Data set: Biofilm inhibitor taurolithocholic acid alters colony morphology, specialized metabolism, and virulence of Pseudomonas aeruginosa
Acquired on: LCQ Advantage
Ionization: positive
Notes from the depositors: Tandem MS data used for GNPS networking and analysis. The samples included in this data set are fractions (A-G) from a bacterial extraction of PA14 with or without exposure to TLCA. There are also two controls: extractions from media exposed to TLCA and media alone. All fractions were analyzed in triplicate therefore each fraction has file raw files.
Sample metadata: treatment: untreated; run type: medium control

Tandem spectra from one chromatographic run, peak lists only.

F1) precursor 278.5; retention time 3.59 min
large [> 30 %]: 166.6 204.7 250.8
medium [5–30 %]: 148.7 232.9 249.8 259.5 260.5 261.5 263.5
small [≤ 5 %]: 181.0 230.0

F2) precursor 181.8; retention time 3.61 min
large [> 30 %]: 104.8 122.8 148.8 162.8 163.8 164.7 167.4
medium [5–30 %]: 106.0 119.6 120.7 135.7 146.8 166.7
small [≤ 5 %]: 168.8

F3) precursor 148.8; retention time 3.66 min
large [> 30 %]: 116.1 116.8 134.6
medium [5–30 %]: 86.4 101.8 131.0 134.0 138.8 148.9
small [≤ 5 %]: 102.8

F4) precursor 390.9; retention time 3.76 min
large [> 30 %]: 149.0 166.7 278.7
medium [5–30 %]: 112.2 259.8 260.8 277.8 310.0 363.1 380.4
small [≤ 5 %]: 112.8 300.7 381.9

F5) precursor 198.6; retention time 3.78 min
large [> 30 %]: 166.8 179.9 181.0
medium [5–30 %]: 68.8 96.8 100.4 125.0 137.1 152.0 152.6 162.8 165.7 183.4 184.2

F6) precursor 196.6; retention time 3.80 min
large [> 30 %]: 163.7 181.4
medium [5–30 %]: 178.6
small [≤ 5 %]: 66.8 96.8 151.5 164.7 182.4

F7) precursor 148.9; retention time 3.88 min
large [> 30 %]: 116.7 129.6 134.5
medium [5–30 %]: 59.0 72.5 85.2 101.8 102.7 106.9 115.9 119.6 120.8 130.7 138.6

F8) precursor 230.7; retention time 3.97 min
large [> 30 %]: 213.8
medium [5–30 %]: 86.3 124.5 128.7 152.2 171.8 182.7 198.9 202.8 211.5 213.0 215.5 216.9 218.1

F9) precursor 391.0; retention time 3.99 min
large [> 30 %]: 149.0 166.7 278.7
medium [5–30 %]: 112.9 226.9 260.0 260.8 309.2 335.3 344.9 362.6
small [≤ 5 %]: 120.7 336.2 376.6

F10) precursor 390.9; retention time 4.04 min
large [> 30 %]: 149.0 166.8 278.7
medium [5–30 %]: 112.8 260.5 276.7 297.9 298.8 303.6 310.9 333.5 379.5
small [≤ 5 %]: 162.9 296.8

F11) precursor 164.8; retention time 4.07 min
large [> 30 %]: 132.6 133.8 149.5 150.5
medium [5–30 %]: 94.9 104.4 106.6 117.7 118.9 131.5 135.8 139.8 147.5 148.6

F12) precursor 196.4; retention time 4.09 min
large [> 30 %]: 163.7 181.5
medium [5–30 %]: 162.9 180.7
small [≤ 5 %]: 147.1 178.3 179.3

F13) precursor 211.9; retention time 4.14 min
large [> 30 %]: 148.9
medium [5–30 %]: 80.0 108.5 117.9 149.9 155.0 164.8 168.7 175.7 191.2 192.9 194.8 195.7
small [≤ 5 %]: 180.7

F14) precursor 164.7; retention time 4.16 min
large [> 30 %]: 102.8 131.6 132.7 133.6 149.6 150.6
medium [5–30 %]: 106.0 117.6 118.8 126.8 135.6 153.6 164.5
small [≤ 5 %]: 72.3

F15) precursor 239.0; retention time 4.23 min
large [> 30 %]: 162.9
medium [5–30 %]: 169.1 192.8 204.0 209.8 221.0
small [≤ 5 %]: 116.7 121.1 194.4 208.9

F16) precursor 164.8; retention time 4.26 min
large [> 30 %]: 132.8 149.9 150.7
medium [5–30 %]: 87.7 89.9 104.9 105.9 107.0 117.9 119.2 121.0 131.8 133.8 148.9

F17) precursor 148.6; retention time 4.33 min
large [> 30 %]: 116.5 134.3
medium [5–30 %]: 86.8 106.1 130.2 138.3
small [≤ 5 %]: 120.2

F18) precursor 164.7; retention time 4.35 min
large [> 30 %]: 132.7 149.6 150.4
medium [5–30 %]: 90.6 105.0 131.7 133.6 136.0 145.5 146.7 148.9
small [≤ 5 %]: 117.9 137.2 162.6

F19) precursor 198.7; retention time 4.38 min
large [> 30 %]: 166.0 166.8 180.9 183.4
medium [5–30 %]: 86.0 94.8 100.9 110.7 123.7 162.9 165.4 174.2 179.7 184.6

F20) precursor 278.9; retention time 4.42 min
large [> 30 %]: 149.0 204.5
medium [5–30 %]: 166.7 178.8 237.7 254.4 263.4 264.5
small [≤ 5 %]: 219.6

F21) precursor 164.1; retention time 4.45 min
large [> 30 %]: 131.7 133.6 144.9 149.6
medium [5–30 %]: 55.0 87.7 89.9 104.6 117.6 119.7 120.8 135.0 146.8 162.4

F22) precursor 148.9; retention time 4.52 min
large [> 30 %]: 116.6 134.5
medium [5–30 %]: 100.7 102.8 110.4 111.1 125.5 129.6 130.5 136.9 148.6
small [≤ 5 %]: 101.8 138.1

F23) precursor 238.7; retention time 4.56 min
large [> 30 %]: 163.0
medium [5–30 %]: 122.8 155.7 160.7 181.9 192.6 205.8 220.8 223.4 224.7 238.6
small [≤ 5 %]: 203.2

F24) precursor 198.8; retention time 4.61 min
large [> 30 %]: 162.8 165.9 166.7 179.5 180.7
medium [5–30 %]: 80.9 94.9 123.9 136.8 139.2 142.1 152.7 181.5 183.9

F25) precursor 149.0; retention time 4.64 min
large [> 30 %]: 116.7 134.5
medium [5–30 %]: 73.0 101.6 116.0 129.8 130.8 148.7
small [≤ 5 %]: 102.8 121.0

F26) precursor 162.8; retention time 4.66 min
large [> 30 %]: 104.8 106.8 144.7 148.6
medium [5–30 %]: 71.8 88.9 100.8 126.7 129.8 130.6 131.9 134.7 147.5 161.3

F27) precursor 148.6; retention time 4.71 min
large [> 30 %]: 116.7 130.1 134.5
medium [5–30 %]: 72.5 102.6 106.7 120.8 130.9 132.5 133.4
small [≤ 5 %]: 110.9 120.1 138.7

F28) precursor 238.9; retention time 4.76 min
large [> 30 %]: 162.9
medium [5–30 %]: 98.6 109.7 116.6 122.9 203.7 206.5 211.5

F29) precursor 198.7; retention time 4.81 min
large [> 30 %]: 107.8 124.8 163.1 165.8 166.7 180.9 184.4 191.6 198.3
medium [5–30 %]: 82.2 120.8 123.9 136.6 152.9

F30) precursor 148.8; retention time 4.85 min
large [> 30 %]: 116.6 134.6
medium [5–30 %]: 42.4 103.1 106.9 129.5 130.9 138.3
small [≤ 5 %]: 84.9 110.9 112.3 115.4 121.1

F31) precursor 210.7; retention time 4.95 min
large [> 30 %]: 87.2 146.8 149.0 177.7 192.8
medium [5–30 %]: 104.9 123.6 164.6 167.1 169.5 178.4 195.5 196.6 210.8

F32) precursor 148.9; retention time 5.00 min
large [> 30 %]: 116.0 116.7 134.4
medium [5–30 %]: 101.9 120.8 130.6 148.6
small [≤ 5 %]: 132.0 145.6

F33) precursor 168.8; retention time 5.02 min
large [> 30 %]: 150.9
medium [5–30 %]: 94.8 132.9 136.9 154.7
small [≤ 5 %]: 108.8 122.6 131.9 152.0 168.7

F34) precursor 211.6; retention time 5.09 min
large [> 30 %]: 148.9
medium [5–30 %]: 106.8 134.6 142.3 149.9 164.6 175.8 178.9 182.7 193.0 193.9 196.6
small [≤ 5 %]: 109.0 151.9

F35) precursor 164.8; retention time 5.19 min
large [> 30 %]: 132.7 133.7 149.6 150.6
medium [5–30 %]: 90.1 117.5 119.8 120.6 131.8 146.2 146.8 148.6
small [≤ 5 %]: 102.9 128.0

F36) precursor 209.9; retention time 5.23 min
large [> 30 %]: 177.7 195.4
medium [5–30 %]: 192.7 193.8
small [≤ 5 %]: 163.5 181.8 183.9 202.6

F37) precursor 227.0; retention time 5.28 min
large [> 30 %]: 135.0 157.0 209.0
medium [5–30 %]: 96.0 109.3 132.5 147.4 163.7 166.8 181.0 195.1 208.1 216.5

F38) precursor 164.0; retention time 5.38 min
large [> 30 %]: 105.9 106.7 131.7 133.6 146.8 148.6 149.6
medium [5–30 %]: 72.6 75.2 121.0 121.8 129.3 135.3 145.1

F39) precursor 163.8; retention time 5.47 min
large [> 30 %]: 104.9 106.8 144.9 148.7 149.7
medium [5–30 %]: 84.8 100.4 111.4 116.6 117.7 132.9 133.7 136.0 146.6

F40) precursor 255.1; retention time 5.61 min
large [> 30 %]: 185.0 196.9 226.6 236.8
medium [5–30 %]: 80.9 148.5 158.0 179.0 193.9 200.8 201.9 208.8 218.9 234.9

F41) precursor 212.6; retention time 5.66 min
large [> 30 %]: 194.8
medium [5–30 %]: 95.0 98.6 105.9 150.0 156.5 166.6 176.9 180.8 183.6 194.2 195.7 197.5 198.4

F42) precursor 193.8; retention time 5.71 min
large [> 30 %]: 179.7
medium [5–30 %]: 94.0 98.7 134.6 138.1 150.8 160.7 161.8 164.8 165.9 175.0 176.6 178.7 193.8

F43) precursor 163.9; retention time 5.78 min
large [> 30 %]: 88.8 133.4 149.7
medium [5–30 %]: 56.7 60.0 105.0 105.7 106.8 117.5 122.1 131.2 131.8 134.7 146.5

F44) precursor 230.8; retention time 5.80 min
large [> 30 %]: 174.4 195.0 204.4 212.8 213.8 230.5
medium [5–30 %]: 114.0 202.2
small [≤ 5 %]: 199.6

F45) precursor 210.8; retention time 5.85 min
large [> 30 %]: 149.0
medium [5–30 %]: 76.9 95.0 150.1 151.1 163.7 167.1 177.7 181.7 192.7 208.0 210.6
small [≤ 5 %]: 106.8 198.6

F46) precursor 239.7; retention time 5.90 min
large [> 30 %]: 162.8 225.6
medium [5–30 %]: 194.8 208.2
small [≤ 5 %]: 166.1 222.0 222.8 239.9

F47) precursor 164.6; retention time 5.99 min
large [> 30 %]: 132.7 133.6 149.7 150.6
medium [5–30 %]: 93.7 101.9 105.0 106.9 117.6 120.0 131.7 164.6

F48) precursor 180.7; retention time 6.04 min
large [> 30 %]: 105.0 152.4 162.8
medium [5–30 %]: 78.8 122.6 134.4 138.9 148.4 180.6
small [≤ 5 %]: 105.9

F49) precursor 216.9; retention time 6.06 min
large [> 30 %]: 198.9
medium [5–30 %]: 110.9 128.0 128.8 174.8 187.9 202.0 216.9
small [≤ 5 %]: 102.6 124.5 146.9 158.7 180.9

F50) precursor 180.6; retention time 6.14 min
large [> 30 %]: 162.8
medium [5–30 %]: 104.7 106.7 122.8 147.8 148.7 165.4 166.6
small [≤ 5 %]: 180.7

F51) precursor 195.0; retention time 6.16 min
large [> 30 %]: 162.6 194.8
medium [5–30 %]: 89.0 132.9 137.7 149.4 163.5 179.7 180.5 182.8
small [≤ 5 %]: 130.5

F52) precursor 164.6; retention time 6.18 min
large [> 30 %]: 117.7 133.2 133.8 149.7 150.6
medium [5–30 %]: 105.0 121.1 123.1 131.6 135.7 136.7 145.9 154.6 155.6

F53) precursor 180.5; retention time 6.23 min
large [> 30 %]: 162.8
medium [5–30 %]: 96.7 104.8 122.8 149.4 165.4 166.6
small [≤ 5 %]: 121.1 129.9 146.6

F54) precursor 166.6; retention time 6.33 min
large [> 30 %]: 152.6
medium [5–30 %]: 92.8 104.9 119.9 133.8 134.8 148.4 151.5

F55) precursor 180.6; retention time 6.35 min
large [> 30 %]: 162.8
medium [5–30 %]: 95.9 104.9 120.6 122.8 134.4 136.9 148.0 148.8 149.5 180.3

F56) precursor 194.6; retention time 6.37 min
large [> 30 %]: 161.8 179.7
medium [5–30 %]: 120.1 121.6 132.6 133.4 135.1 148.6 161.0 162.9 174.8 177.2 178.5 180.4

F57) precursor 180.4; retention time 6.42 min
large [> 30 %]: 162.7 165.7
medium [5–30 %]: 81.4 104.8 122.8 147.3 148.1 148.7 166.7
small [≤ 5 %]: 86.8 105.4 119.6 120.8 134.9

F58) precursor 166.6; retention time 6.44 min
large [> 30 %]: 119.9 148.9 152.7
medium [5–30 %]: 105.0 109.8 121.0 123.0 123.8 130.6 133.8 134.7 150.2 151.7

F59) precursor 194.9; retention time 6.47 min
large [> 30 %]: 161.6 162.6 179.9 183.4
medium [5–30 %]: 148.6 165.7 166.8 176.4 178.0 179.1 192.7 195.3
small [≤ 5 %]: 88.9 167.6

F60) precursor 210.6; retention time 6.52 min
large [> 30 %]: 149.1 154.9 167.7 168.9 177.7 192.7 195.5
medium [5–30 %]: 94.8 130.6 150.8 163.7 181.7 194.8
